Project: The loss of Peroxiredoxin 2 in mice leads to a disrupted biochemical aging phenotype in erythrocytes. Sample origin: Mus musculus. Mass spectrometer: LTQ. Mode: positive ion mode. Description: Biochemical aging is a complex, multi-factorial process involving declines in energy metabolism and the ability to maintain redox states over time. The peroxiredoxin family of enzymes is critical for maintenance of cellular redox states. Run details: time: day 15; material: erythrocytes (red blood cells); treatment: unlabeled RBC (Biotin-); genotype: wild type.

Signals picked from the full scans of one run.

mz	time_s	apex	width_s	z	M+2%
294.9	38	9.4e4	5	1	18
598.6	38	9.1e4	4	-	-
714.4	38	8.9e4	3	1	-
125.0	38	7.4e4	3	-	-
189.2	39	1.7e6	3	1	-
175.0	39	6.3e5	4	1	7
152.9	39	2.7e5	4	-	-
236.2	39	1.1e5	1	1	10
211.2	39	7.5e4	3	-	-
104.1	39	3.8e6	1	1	-
198.1	39	9.2e4	1	-	-
246.2	39	7.4e4	2	1	-
147.1	40	6.0e5	2	-	-
134.1	40	2.6e5	2	-	-
99.2	40	9.9e4	4	-	-
126.1	40	7.9e4	2	-	-
210.1	40	2.7e5	3	-	-
226.1	40	1.9e5	3	-	-
131.0	40	7.5e4	4	-	-
285.9	41	1.2e6	3	1	4
258.1	41	9.9e4	2	-	-
397.0	41	8.5e4	4	1	-
396.1	41	6.8e4	41	-	-
120.1	41	6.7e4	2	-	-
162.1	41	1.4e6	2	1	-
205.1	41	3.6e5	4	1	-
148.1	41	3.3e5	2	1	-
357.0	41	2.8e5	2	1	8
201.9	41	2.2e5	3	-	-
152.1	41	1.4e5	3	-	-
339.1	41	1.4e5	2	1	10
356.1	41	1.1e5	2	-	-
374.9	41	9.1e4	2	1	-
117.0	41	7.8e4	5	-	-
170.0	41	5.6e5	2	1	-
220.0	41	7.1e4	2	1	-
118.1	42	1.2e6	2	1	-
176.1	42	1.5e5	2	-	-
169.2	42	1.0e5	4	-	-
181.1	42	8.4e4	7	-	-
185.1	43	6.7e4	6	-	-
146.1	44	5.2e5	2	-	-
132.1	44	3.7e5	2	-	-
116.1	46	3.5e5	2	-	-
230.1	48	9.3e5	3	1	6
457.1	48	1.9e5	3	1	-
459.1	48	1.4e5	3	1	9
160.1	54	1.3e6	2	1	-
118.1	61	1.5e5	3	-	-
204.1	63	5.1e6	2	1	1
170.0	66	8.7e6	2	1	1
338.7	66	2.9e5	2	1	6
348.1	66	5.0e5	2	1	3
153.1	67	2.9e7	2	1	4
304.7	67	5.5e5	2	1	11
338.1	67	3.8e5	2	1	9
304.0	67	1.5e5	2	-	-
151.2	68	1.4e5	2	-	-
150.1	68	4.9e5	2	-	-
308.1	70	1.3e7	1	1	6
614.8	70	9.0e5	1	1	13
921.5	70	2.2e5	1	-	-
614.1	70	7.4e4	2	-	-
123.1	70	2.3e6	1	1	-
137.1	71	3.1e5	2	-	-
664.0	74	5.7e5	2	1	7
404.1	74	6.6e4	2	1	9
262.1	75	2.5e5	2	1	4
248.2	75	7.0e4	2	1	-
202.2	76	3.7e5	1	1	-
124.1	78	1.0e6	2	1	-
129.1	78	1.1e5	3	-	-
138.3	78	6.9e4	3	-	-
107.1	78	6.6e5	2	1	-
138.9	78	3.5e5	2	1	-
130.1	79	1.5e5	2	-	-
147.0	79	1.2e5	3	-	-
148.1	80	8.3e4	5	-	-
370.9	80	1.3e5	2	1	8
307.2	81	1.4e7	2	1	1
186.1	81	9.5e6	2	1	1
613.2	81	5.8e6	2	1	13
185.1	81	3.1e5	3	-	-
182.1	81	1.1e5	2	-	-
218.1	85	7.0e5	2	1	2
322.1	86	7.9e4	2	1	-
131.1	86	8.1e4	2	-	-
148.1	87	1.0e5	4	-	-
132.1	87	2.3e5	2	-	-
138.2	90	9.0e4	2	-	-
135.1	90	3.3e7	2	1	1
268.9	90	7.8e5	2	1	3
268.2	90	2.3e5	2	-	-
132.2	91	4.2e5	2	1	-
262.2	92	8.2e4	3	1	-
126.2	92	8.4e4	2	-	-
129.1	95	7.9e4	3	-	-
131.1	95	6.7e4	3	-	-
148.1	96	1.2e5	3	-	-
121.1	96	1.0e5	4	-	-
